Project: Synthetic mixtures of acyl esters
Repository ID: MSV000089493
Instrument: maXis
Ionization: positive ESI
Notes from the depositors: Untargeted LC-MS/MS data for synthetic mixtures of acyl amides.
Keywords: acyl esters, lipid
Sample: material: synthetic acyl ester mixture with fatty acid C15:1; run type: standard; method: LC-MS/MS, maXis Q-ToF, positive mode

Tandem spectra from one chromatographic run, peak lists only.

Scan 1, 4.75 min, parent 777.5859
strong (>30%): 423.3098
medium (5-30%): 424.3106 399.2465 409.2928 355.2581 285.1802 423.1992 400.2504 377.2645 237.1087 422.3309 197.0762 337.1610 775.5051

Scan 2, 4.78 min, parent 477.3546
strong (>30%): 477.3545 321.2400
medium (5-30%): 322.2426 221.1887
weak (<5%): 421.2885 475.3383 149.1297 167.1415 197.1152 257.0428 237.1076 239.2054 203.1774

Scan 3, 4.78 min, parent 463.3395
strong (>30%): 463.3387
medium (5-30%): 323.2569 461.3252
weak (<5%): 225.0383 179.1050 461.3651 405.2524

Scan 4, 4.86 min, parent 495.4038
strong (>30%): 269.1349 363.2484
medium (5-30%): 364.2527 155.0664 463.3368 335.2173 435.3107 197.0742 167.1456 323.1061

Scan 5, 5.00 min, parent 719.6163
strong (>30%): 377.3027
medium (5-30%): 378.3059 365.3024
weak (<5%): 379.3077

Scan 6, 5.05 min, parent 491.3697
strong (>30%): 491.3704
medium (5-30%): 321.2415 322.2422 250.1418
weak (<5%): 489.3958 488.3705 377.2606 489.3159 211.1309 149.1302 263.1689 203.1763 261.1398 303.2332

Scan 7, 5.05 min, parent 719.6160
strong (>30%): 377.3024
medium (5-30%): 378.3076 365.3040 366.3063
weak (<5%): 379.3177

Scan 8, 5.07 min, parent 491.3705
strong (>30%): 491.3700 321.2406
medium (5-30%): 322.2449 250.1404
weak (<5%): 377.2641 435.3083 211.1300 488.3673 265.1718 281.2540 251.1441 323.2422 247.2012 163.1548

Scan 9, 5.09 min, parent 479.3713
strong (>30%): 479.3702 323.2529
medium (5-30%): 477.3549 293.2112 359.2953 237.1433 324.2567
weak (<5%): 149.1318 251.1615 179.1055 195.0983 477.2790 281.1720 267.1477

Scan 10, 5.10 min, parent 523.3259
strong (>30%): 523.3260 463.3024 269.1353
medium (5-30%): 464.3064 381.3009 365.2649 403.2816 391.2804 155.0687 270.1382
weak (<5%): 159.0642 465.3116 404.2843 366.2674

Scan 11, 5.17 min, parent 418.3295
strong (>30%): 418.3300 359.2949 149.1323 163.1481
medium (5-30%): 323.2755 177.1629 249.1826 195.1391 203.1803 341.2882 217.1960 209.1518 167.1058 235.1685

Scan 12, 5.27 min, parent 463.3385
strong (>30%): 463.3407 209.1141
medium (5-30%): 461.3221 210.1176 431.3117
weak (<5%): 277.1754 285.1802 315.1794 195.0977 179.0720 298.1809 461.2796 149.1316 277.1326

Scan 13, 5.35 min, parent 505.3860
strong (>30%): 505.3858 321.2400
medium (5-30%): 322.2427
weak (<5%): 503.4050 207.1339 502.3840 151.1100 225.1465 503.3452 222.1958 257.0450

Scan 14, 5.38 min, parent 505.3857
strong (>30%): 505.3866 321.2400
medium (5-30%): 322.2443 147.1170
weak (<5%): 225.1461 449.3311 251.1618 195.1745 203.1806 503.3763 177.1613 430.2923 207.1335 323.2422

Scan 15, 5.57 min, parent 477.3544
strong (>30%): 477.3568 209.1138
medium (5-30%): 163.1470 475.3401 149.1329 210.1183 474.3536
weak (<5%): 263.2324 181.1597 223.2101 475.3859 245.2262

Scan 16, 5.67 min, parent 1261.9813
strong (>30%): 355.2630
medium (5-30%): 356.2664 373.2737 595.4722
weak (<5%): 374.2768 337.2528 357.2694

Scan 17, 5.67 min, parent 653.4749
strong (>30%): 653.4749 413.2660
medium (5-30%): 414.2704 431.2762
weak (<5%): 415.2715

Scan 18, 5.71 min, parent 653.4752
strong (>30%): 653.4747 413.2663
medium (5-30%): 414.2702 431.2751
weak (<5%): 415.2711 356.2677 432.2794

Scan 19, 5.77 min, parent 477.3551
strong (>30%): 477.3545
medium (5-30%): 475.3331 209.0801 179.0672 475.4155 199.1691 237.1861 474.3993 474.3549 155.0669 293.1384 417.3654 277.1353

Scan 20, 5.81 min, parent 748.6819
strong (>30%): 338.3420
medium (5-30%): 321.3149 339.3446 153.1272 303.3047 223.2052 322.3184 171.1383
weak (<5%): 149.1316 205.1939 268.2653 304.3081

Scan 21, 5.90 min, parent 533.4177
strong (>30%): 533.4172 321.2386
medium (5-30%): 531.3868 322.2432
weak (<5%): 253.1781 269.1358

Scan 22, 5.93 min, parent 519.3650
strong (>30%): 517.3766 519.3671 323.2542 237.1441 149.1323
medium (5-30%): 405.2961 503.4451 153.1290 449.3194 263.2395 163.1451 267.1552 447.3080 377.2670

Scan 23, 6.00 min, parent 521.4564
strong (>30%): 519.4002 519.3718
medium (5-30%): 405.2979 321.2414 449.3251 463.3447 251.1241 518.4106 406.2968
weak (<5%): 253.1404 239.1591 489.3524 149.1303 237.1469

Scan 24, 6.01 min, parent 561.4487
strong (>30%): 561.4504
medium (5-30%): 559.4326 321.2414
weak (<5%): 559.3932 558.4522 365.2285 324.2737 559.3185 323.2535 407.2722 237.1709 322.2407 279.1945 353.1984

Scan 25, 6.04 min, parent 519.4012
strong (>30%): 519.4014
medium (5-30%): 517.3839 321.2385 195.0996
weak (<5%): 153.1277 253.1401 236.0449 345.2776 517.2685 322.2463 209.1136 405.2986 221.1905 279.1624

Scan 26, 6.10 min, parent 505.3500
strong (>30%): 505.3503 265.1410
medium (5-30%): 377.2675
weak (<5%): 266.1452 378.2705 237.1860

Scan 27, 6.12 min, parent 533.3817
strong (>30%): 533.3818 531.3943
medium (5-30%): 277.1776 323.2567 419.3112 293.1729 237.1848 311.3060 294.2779 278.1807 420.3117
weak (<5%): 377.2658 251.1607 294.1736

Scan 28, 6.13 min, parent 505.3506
strong (>30%): 505.3501 265.1409
medium (5-30%): 377.2656 266.1441
weak (<5%): 265.1765 378.2699 503.3770 209.1151 323.2552

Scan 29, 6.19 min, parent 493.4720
strong (>30%): 240.2319 271.2743 294.2791
medium (5-30%): 241.2351 254.2473 295.2834 280.2635 311.3048 272.2758 253.2630
weak (<5%): 493.4737 281.2665

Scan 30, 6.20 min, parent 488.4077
strong (>30%): 488.4091 240.2315 294.2775
medium (5-30%): 271.2759 248.1987 280.2643 281.2453 246.1840 254.2459 153.1250 311.3032 149.1284 209.0817 212.2012

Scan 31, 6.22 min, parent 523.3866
strong (>30%): 523.3942
medium (5-30%): 521.4133 209.0764 265.1731 520.4023 421.2902 463.3394 464.3369 170.1169 489.3598 279.1162 239.1590
weak (<5%): 212.2071 235.1700

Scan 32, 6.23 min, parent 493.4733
strong (>30%): 240.2321 294.2798 271.2743
medium (5-30%): 241.2346 280.2612 254.2479 295.2832 311.3053 253.2639 272.2765 491.3687
weak (<5%): 293.2935

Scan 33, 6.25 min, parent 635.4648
strong (>30%): 635.4651 395.2557
medium (5-30%): 396.2595
weak (<5%): 397.2604

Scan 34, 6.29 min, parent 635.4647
strong (>30%): 635.4647 395.2559
medium (5-30%): 396.2585
weak (<5%): 633.4435 397.2631 356.2671

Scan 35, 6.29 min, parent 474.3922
strong (>30%): 474.3921
weak (<5%): 234.1816 212.2006 235.1861 232.1683 223.0611 213.1917

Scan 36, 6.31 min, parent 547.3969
strong (>30%): 547.3972
medium (5-30%): 405.2981 307.1875 377.2663 545.4052 491.3740 277.1758
weak (<5%): 406.3016 308.1900 378.2699 237.1458 221.1870 266.1749 278.1857

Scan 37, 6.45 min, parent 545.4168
strong (>30%): 545.4159
weak (<5%): 515.4061 543.3804 149.1326 265.1397 237.1870 181.0844 157.0987 542.4476 223.1294 543.4395 175.1494 543.3028 201.1657

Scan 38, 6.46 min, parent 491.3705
strong (>30%): 488.4079 489.4073 488.3679 251.1620 489.3587 457.3999 252.2296 225.1483
medium (5-30%): 253.1784 248.1985 475.4084 489.2871 295.2297 291.1564

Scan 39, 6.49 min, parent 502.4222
strong (>30%): 502.4231
weak (<5%): 261.1827 263.1969 255.1232 221.1118 181.0832 195.0983 179.0656 499.3780 369.1877 262.1859 361.2382

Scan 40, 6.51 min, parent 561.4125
strong (>30%): 561.4123
medium (5-30%): 321.2034 405.2980 419.3119 559.4314
weak (<5%): 377.2659 406.3011 319.2216 420.3187 505.3822 322.2065 165.0888 281.1704 378.2722

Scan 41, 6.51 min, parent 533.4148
strong (>30%): 531.3874 293.1721 377.2670 491.3314
medium (5-30%): 251.1259 378.2715 492.3413 294.1753 479.4087 179.1022 239.1629 531.4683
weak (<5%): 530.4537 405.2923

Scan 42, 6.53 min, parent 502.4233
strong (>30%): 502.4219
medium (5-30%): 149.1323 181.0826 266.2537 197.0786
weak (<5%): 235.1258 265.2545 251.1602 163.1496 269.1402

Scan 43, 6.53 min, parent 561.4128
strong (>30%): 561.4075
medium (5-30%): 559.4349 321.2024 319.2224 377.2699 505.3839 419.3124 281.1740
weak (<5%): 405.2949 320.2238 391.2055 237.1125 267.1527 277.1742

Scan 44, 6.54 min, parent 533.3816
strong (>30%): 533.3832 531.3876 293.1720
medium (5-30%): 209.1138 377.2669 491.3292 323.2537
weak (<5%): 251.1228 405.2923 530.4676 294.1735 493.3486 492.3450 195.0994

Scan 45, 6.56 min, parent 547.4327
strong (>30%): 545.4038 547.4321
medium (5-30%): 181.0822 298.3460 163.1490 321.2433

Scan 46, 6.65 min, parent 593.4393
strong (>30%): 559.4350 591.4580 593.4404
medium (5-30%): 237.1853 319.2237 560.4365 590.4398 295.2983 517.3851 391.2843 591.3107 277.1794
weak (<5%): 310.3136 423.3041

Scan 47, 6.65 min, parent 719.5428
strong (>30%): 719.5434
medium (5-30%): 369.2750 381.2417 716.5243 370.2805
weak (<5%): 683.4631 295.1147 717.5225 716.5896 245.1557 199.1482 684.4678 265.1042 670.4120

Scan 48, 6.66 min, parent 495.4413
strong (>30%): 254.2477
medium (5-30%): 255.2511 272.2589
weak (<5%): 184.1688

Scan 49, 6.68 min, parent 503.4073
strong (>30%): 503.4075
medium (5-30%): 501.3796
weak (<5%): 501.2809

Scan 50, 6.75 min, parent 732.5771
strong (>30%): 397.3102
medium (5-30%): 398.3132 355.2626 337.2525 415.3208 245.1522 729.5983 356.2672 338.2560
weak (<5%): 730.6066 319.2401 213.1646 399.3150

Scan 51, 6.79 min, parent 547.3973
strong (>30%): 547.3975 545.4100
medium (5-30%): 307.1879 377.2676 277.1781 209.1149 323.2528
weak (<5%): 378.2726 223.1288 308.1898 391.2802 251.2005 505.3546 266.2488

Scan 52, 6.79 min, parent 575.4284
strong (>30%): 573.4487 575.4293
medium (5-30%): 531.4022 335.2187
weak (<5%): 461.3600 377.2648 532.4055 433.3307

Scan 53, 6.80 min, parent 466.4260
strong (>30%): 223.2062 244.2260 205.1951
medium (5-30%): 149.1327 224.2077 226.2165 245.2288 191.1781 153.1260 295.1497 463.3589 209.1908 206.1988 293.1345

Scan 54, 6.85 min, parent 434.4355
strong (>30%): 212.2377 434.4357
medium (5-30%): 213.2399 205.1944 294.2796 280.2622
weak (<5%): 322.3127 308.2950 240.2323 238.2130 432.3623 223.2061

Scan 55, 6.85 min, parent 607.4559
strong (>30%): 607.4531 605.4235
medium (5-30%): 277.1768 263.1579 357.2803 547.4377 573.4523 433.3355 310.3107 419.3159 395.2747 405.2964 333.2407 195.0972

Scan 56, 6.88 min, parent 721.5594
strong (>30%): 721.5577
weak (<5%): 719.5344 687.5176 419.2555 235.1296 181.0830 307.1914 177.0804 413.3416 673.4766 269.2415 300.1933 382.2495 518.3921

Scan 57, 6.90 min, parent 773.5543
strong (>30%): 773.5541
medium (5-30%): 771.6500
weak (<5%): 503.4061 770.5833 504.4099 769.5997 771.5163 771.4748 505.4334

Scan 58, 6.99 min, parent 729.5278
strong (>30%): 729.5287
medium (5-30%): 503.4105 726.5642 321.2643
weak (<5%): 339.2722 727.5648 399.3205 279.1194 471.3509 357.2774 311.1576 727.4921 267.1209 197.0730

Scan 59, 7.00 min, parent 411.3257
strong (>30%): 411.3270 179.1032 237.1077 254.2037 209.0779 161.1296 227.1432 409.2684 324.3275 145.1009 147.1175 197.0771 159.1176 241.1550

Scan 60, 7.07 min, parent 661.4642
strong (>30%): 661.4657 307.1877
medium (5-30%): 421.2571 491.3329 422.2564 251.1251 308.1901 377.2650
weak (<5%): 492.3381 378.2692 528.4455 324.3276 423.2595 659.4908
